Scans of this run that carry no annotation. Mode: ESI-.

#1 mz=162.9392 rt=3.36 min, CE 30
116.9197;22.6  61.9870;100.0

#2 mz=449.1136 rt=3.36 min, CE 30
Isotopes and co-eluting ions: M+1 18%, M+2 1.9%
61.9870;100.0

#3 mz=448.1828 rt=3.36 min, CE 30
61.9870;100.0

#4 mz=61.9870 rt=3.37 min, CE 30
61.9870;100.0

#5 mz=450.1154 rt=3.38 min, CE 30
63.9913;9.0  61.9870;100.0

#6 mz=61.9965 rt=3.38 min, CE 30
61.9870;100.0

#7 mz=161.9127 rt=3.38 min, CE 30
161.9128;32.3  115.9196;100.0  61.9870;4.4

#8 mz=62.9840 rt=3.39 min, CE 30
62.9909;30.8  62.9841;100.0

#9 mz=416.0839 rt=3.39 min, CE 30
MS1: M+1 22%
61.9870;100.0

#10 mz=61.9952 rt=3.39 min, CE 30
61.9870;100.0

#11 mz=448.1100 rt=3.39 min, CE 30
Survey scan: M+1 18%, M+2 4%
61.9870;100.0

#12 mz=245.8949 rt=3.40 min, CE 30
245.8948;27.4  199.9013;37.0  61.9870;100.0

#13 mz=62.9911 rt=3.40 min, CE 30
62.9909;29.5  62.9841;100.0

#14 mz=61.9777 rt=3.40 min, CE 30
61.9870;100.0

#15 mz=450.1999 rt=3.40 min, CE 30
63.9913;10.0  61.9870;100.0

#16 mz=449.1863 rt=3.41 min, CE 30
61.9870;100.0

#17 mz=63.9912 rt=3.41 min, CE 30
63.9913;100.0

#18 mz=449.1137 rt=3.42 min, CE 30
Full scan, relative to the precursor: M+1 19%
61.9870;100.0

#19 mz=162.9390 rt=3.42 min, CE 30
116.9197;26.0  61.9870;100.0

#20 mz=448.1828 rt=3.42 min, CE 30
61.9870;100.0

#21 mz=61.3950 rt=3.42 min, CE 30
61.8528;100.0  61.5799;15.5  61.4205;14.3  61.3975;23.7  61.3935;41.9

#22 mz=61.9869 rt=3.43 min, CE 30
61.9870;100.0

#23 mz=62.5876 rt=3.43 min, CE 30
62.9910;0.7  62.9839;2.3  61.9869;100.0

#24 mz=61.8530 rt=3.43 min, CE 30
61.9870;100.0

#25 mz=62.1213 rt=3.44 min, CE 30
61.9870;100.0

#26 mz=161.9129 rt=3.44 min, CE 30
161.9128;31.0  115.9196;100.0  61.9870;3.5

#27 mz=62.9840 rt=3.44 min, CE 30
62.9910;31.4  62.9841;100.0

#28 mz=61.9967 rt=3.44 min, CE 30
61.9870;100.0

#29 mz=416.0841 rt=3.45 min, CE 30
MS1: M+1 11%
61.9870;100.0

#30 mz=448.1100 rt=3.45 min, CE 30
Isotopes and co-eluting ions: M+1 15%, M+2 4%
61.9870;100.0

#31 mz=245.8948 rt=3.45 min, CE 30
245.8948;41.0  199.9013;44.1  61.9870;100.0

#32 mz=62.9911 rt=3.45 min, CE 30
62.9909;30.2  62.9841;100.0

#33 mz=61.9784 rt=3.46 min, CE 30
61.9870;100.0

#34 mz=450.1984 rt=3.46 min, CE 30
63.9913;9.6  61.9870;100.0

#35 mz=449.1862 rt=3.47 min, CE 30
61.9870;100.0

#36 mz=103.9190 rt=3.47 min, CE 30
103.9402;0.5  103.9191;100.0

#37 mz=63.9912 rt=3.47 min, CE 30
63.9913;100.0

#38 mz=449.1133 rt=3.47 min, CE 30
61.9870;100.0

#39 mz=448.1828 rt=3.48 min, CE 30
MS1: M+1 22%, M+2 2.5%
61.9870;100.0

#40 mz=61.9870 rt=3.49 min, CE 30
61.9870;100.0

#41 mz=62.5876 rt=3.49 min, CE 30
62.9910;0.7  62.9839;2.4  61.9869;100.0

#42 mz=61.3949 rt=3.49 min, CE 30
61.8536;100.0  61.5904;32.3  61.5795;45.1  61.3973;61.3  61.3932;69.1

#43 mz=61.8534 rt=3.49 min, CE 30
61.9870;100.0

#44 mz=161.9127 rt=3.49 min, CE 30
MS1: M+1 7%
161.9127;30.4  115.9196;100.0  61.9870;3.4

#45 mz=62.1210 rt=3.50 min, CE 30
61.9870;100.0

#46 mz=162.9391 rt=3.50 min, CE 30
116.9197;28.5  61.9870;100.0

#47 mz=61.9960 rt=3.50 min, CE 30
61.9870;100.0

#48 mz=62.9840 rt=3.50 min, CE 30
62.9910;31.1  62.9841;100.0

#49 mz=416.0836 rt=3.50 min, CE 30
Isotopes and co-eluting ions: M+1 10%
61.9870;100.0

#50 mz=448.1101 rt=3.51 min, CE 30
61.9870;100.0

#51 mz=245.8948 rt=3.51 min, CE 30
245.8949;54.0  199.9014;46.2  61.9870;100.0

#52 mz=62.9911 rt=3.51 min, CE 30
62.9909;30.9  62.9841;100.0

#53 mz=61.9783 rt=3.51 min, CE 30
61.9870;100.0

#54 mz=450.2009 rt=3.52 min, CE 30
63.9913;7.1  61.9870;100.0

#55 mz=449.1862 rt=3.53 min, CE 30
61.9870;100.0

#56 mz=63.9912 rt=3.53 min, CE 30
63.9913;100.0

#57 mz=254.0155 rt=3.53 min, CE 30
161.9130;9.5  61.9871;100.0

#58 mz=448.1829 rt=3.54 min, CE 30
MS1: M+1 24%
61.9870;100.0

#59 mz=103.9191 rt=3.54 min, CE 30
103.9191;100.0

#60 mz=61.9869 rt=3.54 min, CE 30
61.9870;100.0

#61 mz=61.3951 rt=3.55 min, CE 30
61.8522;100.0  61.5902;9.4  61.5778;19.1  61.3977;15.0  61.3938;59.8

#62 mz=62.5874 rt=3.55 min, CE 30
62.9910;0.8  62.9839;2.6  61.9869;100.0

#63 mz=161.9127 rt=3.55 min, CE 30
161.9128;30.7  115.9195;100.0

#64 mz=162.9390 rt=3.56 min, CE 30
116.9197;37.2  61.9870;100.0

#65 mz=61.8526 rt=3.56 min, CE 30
61.9870;100.0

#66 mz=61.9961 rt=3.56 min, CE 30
61.9870;100.0

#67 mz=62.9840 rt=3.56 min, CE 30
62.9910;30.2  62.9841;100.0

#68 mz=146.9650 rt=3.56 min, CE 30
61.9870;100.0

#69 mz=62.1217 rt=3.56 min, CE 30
61.9870;100.0

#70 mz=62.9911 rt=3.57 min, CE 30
62.9908;30.1  62.9841;100.0

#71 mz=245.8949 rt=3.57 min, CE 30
245.8948;39.8  199.9012;41.9  61.9870;100.0

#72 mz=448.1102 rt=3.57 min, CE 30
61.9870;100.0

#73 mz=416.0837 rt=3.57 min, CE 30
61.9870;100.0

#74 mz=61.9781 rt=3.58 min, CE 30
61.9870;100.0

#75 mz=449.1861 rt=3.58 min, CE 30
61.9870;100.0

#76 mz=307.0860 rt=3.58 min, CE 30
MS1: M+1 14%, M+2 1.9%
307.0858;100.0  227.1286;40.2  96.9589;70.2  59.0125;18.6

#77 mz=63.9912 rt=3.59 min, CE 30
63.9913;100.0

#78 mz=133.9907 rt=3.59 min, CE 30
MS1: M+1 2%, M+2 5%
133.9907;22.0  80.9639;100.0

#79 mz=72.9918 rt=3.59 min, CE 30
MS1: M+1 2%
72.9918;100.0

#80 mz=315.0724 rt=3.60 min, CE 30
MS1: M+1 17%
315.0725;100.0  169.0136;68.9  151.0028;42.8  125.0233;19.0

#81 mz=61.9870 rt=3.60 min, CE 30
61.9870;100.0

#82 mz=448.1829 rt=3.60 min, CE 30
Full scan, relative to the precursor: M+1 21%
61.9870;100.0

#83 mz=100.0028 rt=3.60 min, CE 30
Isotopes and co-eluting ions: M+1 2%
72.9918;100.0

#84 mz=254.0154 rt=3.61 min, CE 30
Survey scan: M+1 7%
61.9870;100.0

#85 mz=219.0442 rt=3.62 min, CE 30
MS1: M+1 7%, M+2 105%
219.0445;8.7  192.0330;100.0  164.0016;6.8  80.9639;5.5

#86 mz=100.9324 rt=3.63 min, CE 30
100.9324;100.0  91.8654;1.5  89.1185;1.5

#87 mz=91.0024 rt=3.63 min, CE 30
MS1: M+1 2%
80.6019;100.0

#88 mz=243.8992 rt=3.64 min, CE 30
243.8994;41.4  197.9059;43.3  173.9618;7.3  99.9246;12.1  61.9870;100.0

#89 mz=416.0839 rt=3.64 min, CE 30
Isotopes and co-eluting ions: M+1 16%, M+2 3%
61.9870;100.0

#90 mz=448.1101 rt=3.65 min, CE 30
61.9870;100.0

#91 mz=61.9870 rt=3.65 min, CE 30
61.9870;100.0

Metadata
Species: Arabidopsis thaliana
Acquired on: Thermo Q Exactive HF hybrid Orbitrap
Method: HILIC amide, negative mode
Material: plant tissue
Data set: Arabidopsis Nit1 knockout metabolomics
Repository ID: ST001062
